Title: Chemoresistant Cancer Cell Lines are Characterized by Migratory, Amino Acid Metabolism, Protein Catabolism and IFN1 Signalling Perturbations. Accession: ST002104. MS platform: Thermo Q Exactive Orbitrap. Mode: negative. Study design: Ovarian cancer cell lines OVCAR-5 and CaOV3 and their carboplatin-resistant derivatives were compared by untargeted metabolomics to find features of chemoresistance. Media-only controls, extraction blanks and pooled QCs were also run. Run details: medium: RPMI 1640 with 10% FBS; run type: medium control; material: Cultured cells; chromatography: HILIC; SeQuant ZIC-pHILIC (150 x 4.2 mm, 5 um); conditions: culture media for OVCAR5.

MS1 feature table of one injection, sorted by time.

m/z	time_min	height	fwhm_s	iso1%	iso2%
132.8845	15.75	4.2e5	11	-	-
145.0348	15.75	3.6e5	21	-	-
241.2170	15.75	2.1e5	19	-	-
202.1527	15.78	2.4e6	96	-	-
531.2541	15.78	1.1e6	14	28	95
161.9935	15.78	6.2e5	15	-	-
341.1085	15.78	5.9e5	17	-	-
188.0174	15.78	4.3e5	14	-	-
203.9220	15.78	3.9e5	15	-	-
177.0400	15.78	2.7e5	10	-	-
157.1230	15.78	2.6e5	23	-	-
245.1027	15.80	1.0e6	10	-	-
310.9630	15.80	5.5e5	10	-	-
201.9252	15.80	4.2e5	15	-	-
759.4210	15.80	3.4e5	10	-	-
275.0233	15.80	3.3e5	13	-	-
318.6647	15.80	2.8e5	20	-	-
281.2481	15.80	2.7e5	18	-	-
171.8475	15.80	2.1e5	7	-	-
306.9677	15.81	1.1e6	9	-	-
322.6607	15.81	9.5e5	16	-	-
308.9646	15.81	7.6e5	10	-	-
740.4990	15.81	3.3e5	15	-	-
757.4220	15.81	3.1e5	9	-	-
209.0776	15.81	3.0e5	6	-	-
258.7820	15.81	2.7e5	6	-	-
128.0301	15.81	2.5e5	9	-	-
269.7455	15.83	2.2e6	16	-	-
100.9854	15.83	1.7e6	20	-	-
283.2639	15.83	1.7e6	71	-	-
265.7496	15.83	1.4e6	14	-	-
371.2179	15.83	8.1e5	25	-	-
271.7435	15.83	8.1e5	15	-	-
715.4717	15.83	6.3e5	16	-	-
144.0277	15.83	6.1e5	12	-	-
108.0422	15.83	5.0e5	12	-	-
446.1513	15.83	3.1e5	11	-	-
205.9201	15.83	2.8e5	14	-	-
185.0816	15.83	2.2e5	15	-	-
284.0983	15.85	2.2e6	12	14	-
134.8481	15.85	6.9e5	4	-	-
169.8493	15.85	6.5e5	12	-	-
278.0001	15.85	5.3e5	13	-	-
253.0414	15.85	3.0e5	9	-	-
162.8471	15.85	2.9e5	16	-	-
312.9607	15.85	2.1e5	5	-	-
354.6824	15.85	2.1e5	11	-	-
187.0610	15.85	2.0e5	10	-	-
166.0540	15.86	1.4e6	23	-	-
116.0714	15.86	1.1e6	141	-	-
176.0715	15.86	9.5e5	26	-	-
161.0454	15.86	8.6e5	26	-	-
134.8845	15.86	7.4e5	10	-	-
145.0315	15.86	6.6e5	5	-	-
145.0721	15.86	6.2e5	4	-	-
132.8515	15.86	6.0e5	5	-	-
132.8865	15.86	5.9e5	7	-	-
356.6800	15.86	5.8e5	13	-	-
293.1757	15.86	4.1e5	22	-	-
101.0242	15.86	3.4e5	18	-	-
167.8512	15.86	3.3e5	11	-	-
183.9592	15.86	3.3e5	8	-	-
166.0147	15.86	3.2e5	13	-	-
238.1081	15.86	3.1e5	29	-	-
136.8815	15.86	2.9e5	11	-	-
130.0508	15.86	2.4e5	21	-	-
126.0170	15.86	2.4e5	13	-	-
209.9993	15.86	2.1e5	6	-	-
320.6627	15.88	7.7e5	20	-	-
358.6781	15.88	4.7e5	17	-	-
231.9813	15.88	4.2e5	11	-	-
121.0291	15.88	2.8e5	15	-	-
515.3298	15.88	2.8e5	9	-	-
380.0654	15.88	2.4e5	5	-	-
103.0398	15.88	2.2e5	23	-	-
144.9753	15.89	1.1e6	21	-	-
158.8510	15.89	6.6e5	14	-	-
179.0559	15.89	3.2e5	20	-	-
166.0090	15.89	3.1e5	12	-	-
219.1751	15.89	2.3e5	15	-	-
228.2047	15.89	2.2e5	7	-	-
131.0904	15.89	2.0e5	20	-	-
713.4726	15.91	1.5e6	16	39	-
160.8490	15.91	9.8e5	16	-	-
260.0885	15.91	2.9e5	10	-	-
122.9673	15.91	2.8e5	9	-	-
189.0126	15.91	2.6e5	7	-	-
372.2217	15.91	2.6e5	17	-	-
514.3270	15.92	6.1e5	13	-	-
249.7816	15.92	3.0e5	14	-	-
360.6760	15.92	2.9e5	10	-	-
716.4733	15.92	2.4e5	12	-	-
206.9496	15.92	2.2e5	4	-	-
282.7062	15.94	8.7e5	16	-	-
188.9390	15.94	5.2e5	5	-	-
172.9577	15.94	3.6e5	5	-	-
452.3318	15.94	3.3e5	20	-	-
166.9572	15.94	3.1e5	12	-	-
162.9597	15.94	2.6e5	12	-	-
213.8382	15.94	2.1e5	11	-	-
175.0610	15.94	1.9e5	16	-	-
513.3284	15.95	9.9e5	20	-	-
739.4963	15.95	7.9e5	17	-	-
677.4968	15.95	3.8e5	21	58	-
96.9354	15.95	3.5e5	9	-	-
184.9676	15.95	3.5e5	10	-	-
315.7313	15.95	3.1e5	12	-	-
137.9538	15.95	2.7e5	17	-	-
374.6110	15.95	2.5e5	6	-	-
173.0816	15.95	2.4e5	24	-	-
103.0035	15.95	2.2e5	19	-	-
132.8782	15.97	6.2e5	9	-	-
214.7978	15.97	5.4e5	8	-	-
134.8509	15.97	3.8e5	12	-	-
226.1639	15.97	3.1e5	19	-	-
118.9334	15.97	2.8e5	12	-	-
336.8864	15.98	4.2e5	4	-	-
175.0245	15.98	4.1e5	5	-	-
212.8001	15.98	3.5e5	13	-	-
313.7333	15.98	3.5e5	12	-	-
376.6098	15.98	3.3e5	6	-	-
216.7953	15.98	3.3e5	7	-	-
328.6642	15.98	3.3e5	4	-	-
238.7561	16.00	2.1e6	10	-	-
332.6596	16.00	1.4e6	5	-	-
117.0190	16.00	1.1e6	33	-	-
330.6618	16.00	8.2e5	8	-	-
334.6572	16.00	8.2e5	6	-	-
224.8015	16.00	4.4e5	20	-	-
103.9987	16.00	2.3e5	6	-	-
180.9516	16.01	1.0e6	12	-	-
136.9619	16.01	5.8e5	17	-	-
176.9017	16.01	4.2e5	4	-	-
178.8902	16.03	3.6e5	5	-	-
90.0276	16.04	4.1e5	37	-	-
176.8936	16.04	3.9e5	20	-	-
534.8041	16.04	3.7e5	7	-	-
180.8892	16.04	2.7e5	5	-	-
96.9785	16.06	1.9e6	15	-	-
194.9757	16.06	1.6e6	13	-	-
292.9770	16.06	8.1e5	14	-	-
793.7982	16.06	4.7e5	7	-	-
226.7995	16.06	4.0e5	4	-	-
358.8321	16.06	3.4e5	16	-	-
307.7607	16.06	3.3e5	6	-	-
222.8038	16.06	2.9e5	22	-	-
432.8559	16.07	8.5e5	19	-	-
308.0571	16.07	4.9e5	27	-	-
194.9703	16.09	1.9e6	15	-	-
550.7904	16.09	1.7e6	11	-	-
96.9567	16.09	1.6e6	5	-	-
194.9116	16.09	1.3e6	6	-	-
292.9674	16.09	8.6e5	9	-	-
804.7878	16.09	8.4e5	17	-	-
456.8092	16.09	6.7e5	10	-	-
176.9564	16.09	5.3e5	8	-	-
586.8047	16.09	4.9e5	9	-	-
183.1387	16.09	4.1e5	71	-	-
243.0270	16.10	1.4e6	14	-	-
987.2738	16.10	1.2e6	11	-	-
552.7877	16.10	1.1e6	10	-	-
454.8112	16.10	1.1e6	12	-	-
554.7857	16.10	6.4e5	15	-	-
648.7683	16.10	5.9e5	13	-	-
938.2845	16.12	2.0e6	9	-	-
978.7601	16.12	1.3e6	8	-	-
354.8447	16.12	1.2e6	18	-	-
1085.2495	16.12	8.2e5	8	-	-
199.1337	16.12	7.4e5	45	-	-
187.0011	16.12	7.3e5	15	-	-
199.1701	16.12	4.5e5	73	-	-
299.1262	16.12	3.5e5	9	-	-
92.0671	16.12	2.9e5	31	-	-
880.7839	16.14	2.4e6	9	-	-
742.3318	16.14	2.2e6	8	-	-
227.2014	16.14	1.2e6	129	-	-
1036.2609	16.14	1.1e6	8	-	-
588.8575	16.14	9.8e5	12	-	-
356.8339	16.14	7.0e5	8	-	-
686.8343	16.14	6.9e5	9	-	-
842.7843	16.14	5.7e5	9	-	-
285.7986	16.14	4.2e5	17	-	-
806.7514	16.14	4.2e5	12	-	-
140.9763	16.14	4.2e5	12	-	-
407.6569	16.14	4.0e5	12	-	-
706.8121	16.15	1.9e6	15	-	-
452.8139	16.15	1.8e6	13	-	-
221.7889	16.15	4.5e5	11	-	-
96.9807	16.17	1.5e6	10	-	-
96.9608	16.17	1.4e6	16	-	-
303.7648	16.17	1.2e6	39	-	-
198.9176	16.17	8.5e5	19	-	-
693.3433	16.17	8.0e5	7	-	-
221.8113	16.17	5.1e5	6	-	-
96.9444	16.17	4.6e5	15	-	-
890.2982	16.17	4.4e5	7	-	-
97.7258	16.17	3.2e5	8	-	-
401.6630	16.18	1.7e6	106	-	-
194.9218	16.18	1.2e6	17	-	-
236.9024	16.18	1.2e6	16	-	-
